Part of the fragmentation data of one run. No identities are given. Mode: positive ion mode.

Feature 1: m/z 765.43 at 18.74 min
529.32 205
650.49 505
679.65 286
683.44 290
686.45 175
704.65 705
705.65 554
719.72 180
721.07 244
721.77 339
729.40 165
743.49 160
746.71 507
747.67 999

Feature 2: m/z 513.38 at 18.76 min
251.29 79
253.09 76
259.25 58
349.48 53
355.37 82
381.31 127
383.36 50
395.57 84
399.53 210
417.50 274
435.48 757
453.54 999
477.44 57
495.44 963

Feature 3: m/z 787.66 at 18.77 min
491.61 27
509.64 35
551.58 95
569.62 174
623.52 30
683.64 319
701.71 33
725.64 53
727.60 227
743.60 999
769.65 85

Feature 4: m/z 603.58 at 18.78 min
253.25 113
271.28 90
289.31 82
363.43 80
365.51 126
381.32 148
383.41 123
399.42 249
417.43 187
435.41 462
453.49 999
471.44 497
531.50 72
585.59 384

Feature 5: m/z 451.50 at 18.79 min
267.35 82
295.32 64
309.38 96
335.36 97
349.39 60
361.41 60
363.45 67
377.41 94
379.50 125
381.47 121
405.43 77
415.54 237
423.53 97
433.53 999

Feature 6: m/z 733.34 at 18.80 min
672.60 28
673.60 78
675.60 25
688.59 52
689.61 130
714.73 270
715.62 999

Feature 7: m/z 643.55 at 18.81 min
359.39 32
377.45 31
397.52 99
415.46 173
433.48 357
451.38 403
475.57 146
493.45 245
511.50 100
529.47 93
565.60 249
583.48 943
625.52 999
643.62 100

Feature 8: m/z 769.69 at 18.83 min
491.53 81
533.53 21
551.55 464
623.65 22
647.52 52
665.60 199
683.64 34
691.64 35
707.71 55
709.57 188
725.60 999
751.54 97

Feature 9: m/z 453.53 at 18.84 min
257.22 42
337.41 45
339.37 44
351.47 52
363.34 73
365.58 44
379.49 42
381.43 148
383.29 39
399.46 39
407.54 47
417.54 183
425.55 39
435.47 999

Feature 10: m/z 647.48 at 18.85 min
417.49 95
418.51 80
419.44 212
435.53 156
436.66 191
437.59 328
455.55 98
479.49 100
496.53 92
497.50 186
569.37 94
586.53 140
587.65 999
629.63 132

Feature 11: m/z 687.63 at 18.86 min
433.47 76
451.49 121
469.46 57
555.55 148
569.57 41
609.63 102
625.61 73
626.91 171
627.61 999
628.59 62
643.55 120
657.57 62
669.60 410
687.70 213

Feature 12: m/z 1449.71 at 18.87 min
625.68 36
683.56 83
685.65 59
701.62 76
727.66 36
743.64 86
745.68 75
787.62 109
789.69 56
1330.00 66
1332.08 53
1388.89 159
1390.04 999
1405.02 44

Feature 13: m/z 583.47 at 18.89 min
335.39 119
353.30 44
361.45 70
387.48 59
405.51 79
415.38 94
423.49 58
433.50 827
451.35 999
511.46 106
513.49 59
539.54 57
555.62 77
565.65 169

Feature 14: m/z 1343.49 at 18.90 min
649.34 48
682.54 140
683.64 48
1119.85 65
1126.01 76
1177.34 97
1223.75 248
1224.40 144
1230.79 49
1283.11 157
1284.03 999
1298.92 236
1304.07 69
1324.87 164

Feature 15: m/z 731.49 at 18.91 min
381.46 37
399.40 59
417.50 165
435.45 370
453.51 186
477.48 72
495.52 109
653.55 127
670.82 184
671.52 999
686.70 222
687.69 161
712.53 120
713.59 249

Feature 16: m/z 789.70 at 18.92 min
553.67 44
569.73 24
570.62 52
571.69 56
667.77 25
684.94 83
685.71 126
727.65 446
728.68 84
729.68 84
744.90 205
745.70 999
770.57 39
771.65 518

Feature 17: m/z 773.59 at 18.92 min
537.64 23
555.73 46
651.68 41
669.61 92
695.57 47
711.66 133
713.68 58
729.63 610
755.60 999

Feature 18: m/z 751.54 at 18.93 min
435.63 104
437.59 214
454.46 85
455.55 122
507.48 293
619.61 206
647.53 571
655.64 215
665.60 93
673.51 425
683.59 101
691.52 543
707.62 999
733.52 269

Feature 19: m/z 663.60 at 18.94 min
226.49 200
291.42 138
295.33 181
303.16 137
486.44 149
487.55 999
529.55 256
530.96 318
531.67 591
585.42 165
603.65 995
607.68 140
645.73 678
663.73 939

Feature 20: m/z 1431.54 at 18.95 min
624.69 221
666.66 215
683.42 321
725.70 123
769.55 543
770.66 999
1266.89 118
1283.11 145
1298.85 217
1326.92 281
1370.98 562
1372.20 408
1386.92 824
1388.03 308

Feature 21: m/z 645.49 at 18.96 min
399.52 74
417.46 311
434.42 92
435.52 524
452.46 85
453.52 152
477.57 128
495.49 276
566.67 67
567.63 97
584.80 329
585.58 999
626.59 159
627.66 217

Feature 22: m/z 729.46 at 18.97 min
415.49 62
433.48 125
451.57 114
475.51 49
493.48 96
511.44 35
625.51 144
651.56 150
667.61 44
668.87 73
669.62 435
684.85 182
685.62 999
711.54 542

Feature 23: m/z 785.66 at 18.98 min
507.47 120
549.64 40
567.53 999
621.58 37
681.55 349
699.53 49
723.72 30
725.63 233
741.57 970
767.55 292

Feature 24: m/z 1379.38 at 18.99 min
626.80 231
687.67 232
703.69 239
715.79 373
736.67 254
748.62 683
1000.64 212
1038.06 340
1300.25 399
1317.64 223
1318.94 290
1321.07 504
1335.08 631
1361.17 999

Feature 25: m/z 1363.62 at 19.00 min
653.73 191
654.55 45
668.61 34
669.69 50
683.64 279
684.68 218
701.60 999
702.63 929
1244.26 51
1303.16 154
1304.17 112
1319.07 74
1345.01 65
1346.07 32

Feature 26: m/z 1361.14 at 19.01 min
493.61 65
639.52 57
685.71 155
830.83 49
855.93 90
904.27 80
969.95 85
1126.50 69
1229.10 151
1256.62 168
1300.88 372
1301.48 122
1317.11 999
1343.12 386

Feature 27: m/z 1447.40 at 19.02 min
683.68 145
743.68 138
785.69 120
786.53 140
1297.00 71
1342.97 81
1384.65 74
1386.43 99
1387.04 774
1388.07 999
1403.12 285
1417.03 103
1418.18 78
1429.16 121

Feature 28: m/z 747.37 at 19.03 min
614.52 138
642.62 100
643.72 117
668.70 116
669.55 119
685.55 260
686.66 415
687.52 306
688.77 115
689.72 155
702.68 799
703.62 999
728.71 653
729.70 797

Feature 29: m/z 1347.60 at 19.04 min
623.52 271
624.61 252
625.66 82
626.52 90
683.57 855
684.63 843
685.60 967
686.56 999
1228.14 76
1286.32 76
1287.03 390
1288.15 807
1303.07 50
1328.95 36

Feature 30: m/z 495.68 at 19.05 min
253.27 23
321.42 60
333.46 42
337.40 44
351.28 45
363.47 93
379.24 35
381.39 176
389.46 23
399.46 51
417.53 281
435.44 999
453.55 46
477.44 201

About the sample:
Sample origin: Actaea racemosa
Mass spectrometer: LTQ XL
Preparation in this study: Plant material and supplements extracted; some extracts fractionated by water-methanol steps; analysed by LC-MS/MS on an LTQ XL.
Sample: material: seed extract
Dataset: Analysis of botanicals and botanical supplements by LC-MS/MS-based molecular networking: approaches for annotating plant metabolites and authentication
